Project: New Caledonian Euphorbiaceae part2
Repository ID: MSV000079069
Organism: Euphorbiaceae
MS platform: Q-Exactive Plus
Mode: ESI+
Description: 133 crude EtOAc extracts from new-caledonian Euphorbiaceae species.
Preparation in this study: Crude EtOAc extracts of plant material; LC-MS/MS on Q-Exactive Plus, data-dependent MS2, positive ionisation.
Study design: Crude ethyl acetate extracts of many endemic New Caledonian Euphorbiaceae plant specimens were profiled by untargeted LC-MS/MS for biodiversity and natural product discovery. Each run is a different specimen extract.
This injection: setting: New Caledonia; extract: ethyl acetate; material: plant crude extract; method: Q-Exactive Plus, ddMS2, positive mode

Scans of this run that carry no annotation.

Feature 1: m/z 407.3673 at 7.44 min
mz	relative abundance
81.0704	52.6
95.0859	86.5
107.0859	51.3
109.1015	100.0
121.1014	43.9
123.1170	39.4
133.1013	26.6
135.1169	42.7
137.1325	30.2
147.1169	36.4
149.1325	32.1
161.1324	32.3
189.1639	25.5
201.1638	26.5
203.1794	27.8
215.1793	27.1
243.2105	26.7
407.3675	31.2

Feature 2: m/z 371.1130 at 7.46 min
mz	relative abundance
79.0548	15.5
81.0703	6.9
107.0494	77.3
123.0443	24.2
124.0523	9.0
161.0596	12.3
167.0703	97.3
217.0495	100.0
218.0531	10.2
247.0754	7.8
265.0857	13.1
271.0595	10.2
279.0643	8.6
286.0836	13.9
293.0806	19.9
299.0916	19.2
311.0905	7.4
325.1069	7.1

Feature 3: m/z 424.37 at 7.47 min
mz	relative abundance
69.0705	22.6
81.0704	47.3
93.0703	21.6
95.0859	85.7
107.0859	54.1
109.1015	100.0
119.0857	33.3
121.1014	58.3
123.1170	41.2
133.1013	39.6
135.1169	53.7
147.1168	39.6
149.1325	34.4
161.1325	37.5
163.1481	23.5
175.1481	25.0
189.1638	30.0
203.1795	35.9

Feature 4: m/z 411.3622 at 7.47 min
mz	relative abundance
69.0705	40.6
81.0704	63.8
83.0860	27.0
95.0859	100.0
107.0859	42.7
109.1015	61.2
119.0858	26.4
121.1014	47.7
123.1171	29.6
133.1013	36.5
135.1169	46.9
137.1325	34.1
147.1168	34.9
149.1324	33.6
161.1324	36.5
175.1483	34.3
189.1640	28.8
203.1794	24.4

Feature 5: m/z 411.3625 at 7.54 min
mz	relative abundance
81.0704	52.9
95.0859	100.0
105.0702	14.5
107.0859	40.5
109.1015	47.5
119.0857	32.5
121.1014	38.5
123.1170	22.4
133.1012	21.0
135.1168	24.8
147.1168	20.9
149.1325	17.6
161.1325	28.0
163.1481	29.4
175.1481	20.5
177.1638	23.4
189.1638	41.5
203.1794	20.9

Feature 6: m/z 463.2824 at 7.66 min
mz	relative abundance
57.0707	2.2
64.0820	4.1
64.0859	3.1
69.0707	2.2
81.0706	1.9
89.0603	1.9
95.0860	3.1
107.0859	2.0
109.1017	2.3
131.0469	6.1
165.0916	2.1
355.2245	90.5
356.2285	15.6
375.2888	1.8
426.3472	2.4
427.3518	2.0
463.2815	100.0

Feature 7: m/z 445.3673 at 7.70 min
mz	relative abundance
57.0705	32.5
69.0704	50.5
71.0861	34.6
81.0703	63.8
83.0860	34.9
93.0701	22.5
95.0858	79.1
97.1015	29.6
107.0857	45.5
109.1013	63.2
121.1012	33.3
123.1169	34.6
135.1168	23.4
173.0958	55.0
175.1116	69.2
191.1064	100.0
287.1999	61.9
409.3456	39.3

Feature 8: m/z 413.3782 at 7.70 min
mz	relative abundance
69.0705	46.6
81.0704	77.1
83.0860	73.5
95.0859	100.0
107.0859	43.3
109.1015	86.2
121.1013	43.8
123.1170	33.0
133.1012	32.7
135.1169	67.2
147.1168	52.0
149.1325	49.2
161.1324	71.1
163.1481	31.5
175.1482	43.5
189.1639	29.8
215.1794	46.5
257.2262	34.5

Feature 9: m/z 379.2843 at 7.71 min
mz	relative abundance
57.0706	4.8
93.0703	18.8
95.0858	3.5
105.0702	5.3
107.0859	40.6
109.1014	4.6
119.0855	4.2
121.0650	12.8
123.0442	3.6
133.1012	54.9
135.1169	20.1
151.1117	4.2
161.0961	50.8
162.0993	4.2
179.1066	100.0
180.1099	6.9
197.1174	4.7
379.2813	7.1

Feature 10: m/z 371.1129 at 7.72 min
mz	relative abundance
79.0547	15.1
107.0494	79.4
123.0443	4.7
124.0522	10.5
125.0602	5.5
152.0469	5.3
161.0596	11.7
167.0703	89.2
168.0738	5.6
217.0495	100.0
218.0530	7.7
247.0754	11.4
265.0855	13.0
279.0646	6.5
293.0806	17.3
299.0911	15.8
311.0904	6.1
338.0781	5.3

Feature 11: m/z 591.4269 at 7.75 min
mz	relative abundance
69.0703	2.3
71.0860	2.9
81.0702	24.6
85.1015	2.1
95.0857	4.3
107.0492	3.7
109.1012	2.5
135.1165	2.7
157.1009	4.8
163.1477	2.4
393.3507	2.8
411.3613	100.0
412.3644	19.9

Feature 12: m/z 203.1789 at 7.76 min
mz	relative abundance
67.0548	4.5
69.0704	9.5
81.0703	19.9
93.0701	9.6
95.0857	50.4
105.0699	19.9
107.0856	30.4
109.1012	31.7
119.0854	30.0
121.1010	16.9
123.1167	5.4
133.1010	44.1
135.1169	4.7
147.1165	50.5
148.1192	4.7
161.1321	24.3
175.1478	11.7
203.1790	100.0

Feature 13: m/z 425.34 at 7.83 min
mz	relative abundance
69.0706	32.4
81.0706	60.0
95.0861	100.0
107.0861	61.3
109.1017	98.8
121.1017	77.2
123.1173	70.2
133.1016	42.0
135.1172	72.9
137.1328	35.9
147.1171	38.5
149.1330	47.9
161.1329	44.2
163.1484	41.0
173.1328	32.5
175.1485	44.5
189.1642	39.9
229.1956	34.8

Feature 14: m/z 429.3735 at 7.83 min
mz	relative abundance
69.0706	28.6
81.0705	39.6
83.0862	26.9
95.0861	78.8
97.0654	91.5
107.0861	31.9
109.0653	100.0
109.1017	51.0
121.1015	32.9
123.1173	22.8
133.1013	29.6
135.1172	36.5
147.1172	24.9
149.1329	30.2
189.1640	28.7
191.1797	34.2
203.1799	21.5
311.2947	38.6

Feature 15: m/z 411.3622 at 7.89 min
mz	relative abundance
57.0705	27.6
69.0704	52.1
81.0703	82.3
83.0860	48.3
95.0859	100.0
107.0859	34.5
109.1014	65.3
121.1014	43.4
123.1169	37.2
133.1011	37.8
135.1167	35.4
137.1324	39.5
145.1012	28.3
147.1166	38.5
149.1326	32.2
159.1167	40.9
161.1323	42.7
393.3514	27.2

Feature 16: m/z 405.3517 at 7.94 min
mz	relative abundance
81.0704	49.1
95.0859	100.0
107.0858	52.4
109.1014	76.7
119.0857	40.4
121.1013	57.3
123.1169	51.1
133.1012	42.9
135.1168	43.0
137.1324	33.8
147.1168	38.8
149.1325	31.4
161.1324	43.1
175.1481	41.8
189.1637	37.8
201.1637	34.5
203.1793	35.0
405.3512	45.3

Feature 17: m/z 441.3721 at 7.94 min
mz	relative abundance
55.0550	52.6
57.0706	48.3
67.0549	24.9
69.0704	75.3
71.0860	39.9
81.0704	59.0
83.0860	85.9
93.0704	31.7
95.0858	100.0
97.1014	49.2
107.0858	46.0
109.1015	84.2
121.1013	57.9
123.1169	40.4
125.0965	27.8
133.1013	31.2
135.1170	51.2
149.1326	27.4

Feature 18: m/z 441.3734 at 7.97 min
mz	relative abundance
69.0705	32.8
81.0703	100.0
93.0702	34.6
95.0858	96.0
107.0857	67.0
109.1014	73.6
119.0855	31.5
121.1012	75.5
123.1170	36.9
125.0960	96.8
133.1011	37.7
135.1167	45.4
147.1168	31.5
149.1323	35.1
161.1323	43.5
163.1478	32.4
175.1480	28.8
189.1632	29.1

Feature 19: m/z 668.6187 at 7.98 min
mz	relative abundance
57.0705	4.6
69.0704	2.5
71.0861	3.4
81.0704	2.5
83.0860	2.9
85.1017	2.4
95.0859	3.9
283.2630	100.0
284.2663	10.2
311.2943	96.4
312.2975	11.0

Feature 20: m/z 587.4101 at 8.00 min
mz	relative abundance
81.0704	26.0
95.0860	51.2
107.0859	28.9
109.1015	44.1
121.1014	34.9
123.1170	27.0
133.1012	15.7
135.1170	23.5
147.1168	15.5
149.1326	18.6
161.1326	18.0
163.0390	100.0
163.1481	18.3
175.1482	22.3
187.1481	21.8
189.1639	34.8
203.1797	16.4
215.1792	15.2

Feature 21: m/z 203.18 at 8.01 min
mz	relative abundance
69.0706	10.3
81.0705	23.3
93.0704	12.9
95.0861	50.2
102.0918	5.3
105.0703	23.3
107.0860	32.2
109.1016	33.3
119.0858	24.4
121.1014	18.2
123.1174	5.7
133.1014	36.1
145.1013	6.2
147.1170	62.1
161.0825	17.6
161.1326	22.9
175.1483	10.1
203.1797	100.0

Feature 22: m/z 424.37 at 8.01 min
mz	relative abundance
81.0712	60.1
95.0868	100.0
107.0869	56.4
109.1025	90.0
119.0869	30.8
121.1025	60.5
123.1182	94.1
133.1025	31.9
135.1182	75.3
137.1338	38.8
147.1182	34.6
149.1339	60.6
161.1340	33.5
163.1133	31.0
163.1496	30.2
175.1498	31.5
189.1656	27.4
229.1972	65.4

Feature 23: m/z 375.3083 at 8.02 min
mz	relative abundance
55.0555	7.1
57.0712	16.5
69.0712	100.0
81.0711	7.2
83.0868	24.3
95.0869	7.8
157.1026	20.5
195.1186	13.3
209.1343	16.2
211.1500	8.7
221.1342	7.8
223.1502	18.6
234.1425	7.6
235.1504	18.0
249.1661	55.8
250.1734	44.8
251.1811	26.8
375.3079	41.7

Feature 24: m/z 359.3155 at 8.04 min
mz	relative abundance
55.0553	8.6
57.0345	6.6
57.0709	100.0
67.0552	20.9
69.0709	23.0
71.0866	85.5
75.0449	2.8
81.0709	36.3
83.0865	23.6
85.1021	53.2
95.0864	56.3
97.1023	20.6
105.0707	6.7
109.1021	25.7
111.1176	5.1
122.0973	4.7
123.1177	11.0
137.1331	2.8

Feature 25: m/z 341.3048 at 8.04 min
mz	relative abundance
55.0553	9.6
57.0346	27.0
57.0709	100.0
63.8965	8.8
67.0552	14.0
69.0709	16.8
71.0865	78.2
81.0709	22.1
83.0865	20.0
85.1022	48.5
89.0606	5.0
95.0864	30.9
97.1021	14.9
103.0765	4.6
109.1021	16.1
111.1178	5.4
123.1178	6.5
341.3089	8.7

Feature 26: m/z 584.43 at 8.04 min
mz	relative abundance
63.8998	35.5
63.9036	33.9
81.0709	57.2
93.0708	52.2
95.0865	37.5
105.0708	61.1
107.0865	52.9
109.1020	40.5
119.0864	100.0
121.1021	61.8
131.0863	36.1
133.1020	60.2
143.0864	33.5
145.1020	93.3
147.1178	28.3
157.1022	53.4
159.1177	39.9
197.1332	31.7

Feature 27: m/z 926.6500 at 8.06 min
mz	relative abundance
925.6432	100.0
926.6467	98.1

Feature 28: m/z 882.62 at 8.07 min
mz	relative abundance
881.6183	100.0
882.6217	95.7

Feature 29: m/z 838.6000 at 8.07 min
mz	relative abundance
837.5929	100.0
838.5963	90.4

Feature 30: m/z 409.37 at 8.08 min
mz	relative abundance
69.0710	52.1
81.0710	64.5
93.0710	27.2
95.0866	100.0
96.0900	34.6
107.0867	56.2
109.1023	78.2
110.1056	29.3
119.0867	26.7
121.1023	61.1
122.1057	27.4
123.1179	45.9
133.1022	30.5
135.1179	42.2
137.1335	27.1
147.1180	32.5
161.1338	29.5
204.1843	26.5

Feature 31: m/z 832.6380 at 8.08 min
mz	relative abundance
69.0710	4.4
71.0866	31.1
73.0659	10.6
83.0866	4.9
85.1023	20.7
87.0452	12.4
89.0608	100.0
90.0641	2.8
97.1022	4.6
117.0921	5.7
133.0870	22.6
177.1134	3.4

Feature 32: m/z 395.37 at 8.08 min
mz	relative abundance
57.0710	11.9
69.0710	16.1
71.0866	7.8
81.0710	21.6
83.0867	9.6
95.0866	13.8
98.0975	100.0
105.0711	8.5
107.0866	10.4
109.1023	11.2
131.0867	7.1
133.1021	16.9
145.1022	21.1
147.1178	14.3
159.1179	19.2
182.1552	17.4
311.1193	53.4
395.3705	7.6

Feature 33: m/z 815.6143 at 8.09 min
mz	relative abundance
57.0709	29.2
69.0709	4.9
71.0865	30.0
73.0658	12.6
83.0864	3.9
85.1021	18.4
87.0450	13.2
89.0606	100.0
90.0641	3.4
97.1022	5.8
111.1177	2.1
117.0919	5.5
133.0867	20.3
177.1133	2.3

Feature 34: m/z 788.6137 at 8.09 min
mz	relative abundance
55.0551	2.3
57.0708	30.9
64.0088	4.9
69.0707	4.1
71.0863	29.8
73.0656	11.2
83.0863	4.5
85.1019	20.4
87.0447	10.7
89.0604	100.0
90.0638	2.5
97.1018	4.9
117.0914	4.9
133.0863	22.8
177.1128	3.0

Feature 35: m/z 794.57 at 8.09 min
mz	relative abundance
793.5662	100.0
794.5693	82.6

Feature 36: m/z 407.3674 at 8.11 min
mz	relative abundance
81.0704	52.7
93.0704	28.1
95.0860	100.0
107.0860	53.5
109.1016	69.3
119.0857	26.5
121.1015	63.2
123.1171	51.5
133.1013	27.1
135.1170	52.0
137.1326	33.2
147.1170	43.9
149.1326	29.1
161.1326	37.0
189.1637	33.1
203.1797	42.0
217.1955	28.8
407.3685	26.5

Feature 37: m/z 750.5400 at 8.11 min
mz	relative abundance
267.1216	0.7
750.5422	100.0

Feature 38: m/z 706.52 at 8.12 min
mz	relative abundance
705.5136	100.0
706.5170	94.0

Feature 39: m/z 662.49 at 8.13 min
mz	relative abundance
661.4864	100.0
662.4897	80.2

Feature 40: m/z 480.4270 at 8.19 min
mz	relative abundance
57.0707	29.6
64.0311	9.9
69.0707	3.9
71.0863	30.1
73.0656	4.8
83.0863	4.0
85.1018	19.3
87.0445	3.2
89.0604	100.0
90.0637	3.0
97.1017	4.3
99.1173	3.0
133.0863	23.8

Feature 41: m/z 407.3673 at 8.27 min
mz	relative abundance
81.0704	50.1
93.0702	28.2
95.0859	100.0
107.0858	61.4
109.1015	80.2
121.1013	62.5
123.1170	47.4
133.1012	35.7
135.1168	48.8
137.1325	34.0
147.1169	43.7
149.1325	28.4
161.1325	40.1
175.1483	30.5
189.1636	37.4
203.1793	43.4
217.1950	28.1
407.3673	31.1

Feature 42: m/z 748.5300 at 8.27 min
mz	relative abundance
463.2509	3.9
464.2525	1.3
748.5255	100.0

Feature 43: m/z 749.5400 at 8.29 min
mz	relative abundance
95.0859	0.8
236.1498	0.9
463.2526	0.7
464.2525	1.6
749.5333	100.0

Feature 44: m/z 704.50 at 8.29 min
mz	relative abundance
419.2252	3.5
420.2295	1.4
704.4996	100.0

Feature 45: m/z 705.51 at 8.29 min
mz	relative abundance
419.2273	1.1
420.2273	1.3
705.5078	100.0

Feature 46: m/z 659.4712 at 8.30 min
mz	relative abundance
375.1984	2.7
376.2031	0.7
659.4703	100.0

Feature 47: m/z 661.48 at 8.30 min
mz	relative abundance
375.1993	1.6
376.2024	1.6
661.4818	100.0

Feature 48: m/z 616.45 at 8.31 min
mz	relative abundance
63.9081	1.0
63.9119	1.5
331.1730	3.2
332.1771	0.8
616.4489	100.0

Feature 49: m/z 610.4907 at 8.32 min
mz	relative abundance
57.0706	2.6
71.0861	2.2
89.0602	14.2
133.0862	4.2
311.2945	100.0
312.2978	36.4
313.3009	2.6

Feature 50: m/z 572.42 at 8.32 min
mz	relative abundance
287.1468	3.8
572.4216	100.0

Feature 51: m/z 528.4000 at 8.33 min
mz	relative abundance
243.1205	2.5
528.3962	100.0

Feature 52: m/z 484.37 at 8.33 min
mz	relative abundance
64.1285	2.6
199.0938	2.1
484.3691	100.0

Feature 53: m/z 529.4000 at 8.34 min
mz	relative abundance
243.1205	1.2
244.1237	0.9
529.4028	100.0

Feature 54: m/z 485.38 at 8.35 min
mz	relative abundance
484.3689	71.3
485.3782	100.0

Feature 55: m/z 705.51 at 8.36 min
mz	relative abundance
96.7740	1.2
705.5103	100.0

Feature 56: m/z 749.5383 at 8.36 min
mz	relative abundance
65.9125	1.0
95.0858	1.0
109.1014	0.5
749.5347	100.0

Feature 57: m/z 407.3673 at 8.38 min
mz	relative abundance
81.0704	56.7
93.0703	28.0
95.0859	100.0
107.0858	57.2
109.1014	81.0
119.0857	29.2
121.1013	67.6
123.1170	50.0
133.1011	33.4
135.1168	50.8
137.1324	38.1
147.1167	40.6
149.1324	30.5
161.1324	40.6
163.1481	23.6
189.1638	30.4
203.1794	40.0
407.3669	26.0

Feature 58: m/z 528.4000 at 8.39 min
mz	relative abundance
64.0382	4.0
89.0602	1.3
243.1204	3.1
528.3953	100.0

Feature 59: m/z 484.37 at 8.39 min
mz	relative abundance
55.0549	1.2
57.0705	1.5
71.0860	1.1
81.0704	1.3
85.1016	1.2
89.0601	1.2
97.1015	1.3
109.1016	1.4
199.0941	1.2
484.3691	100.0

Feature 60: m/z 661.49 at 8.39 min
mz	relative abundance
660.4740	29.1
661.4849	100.0
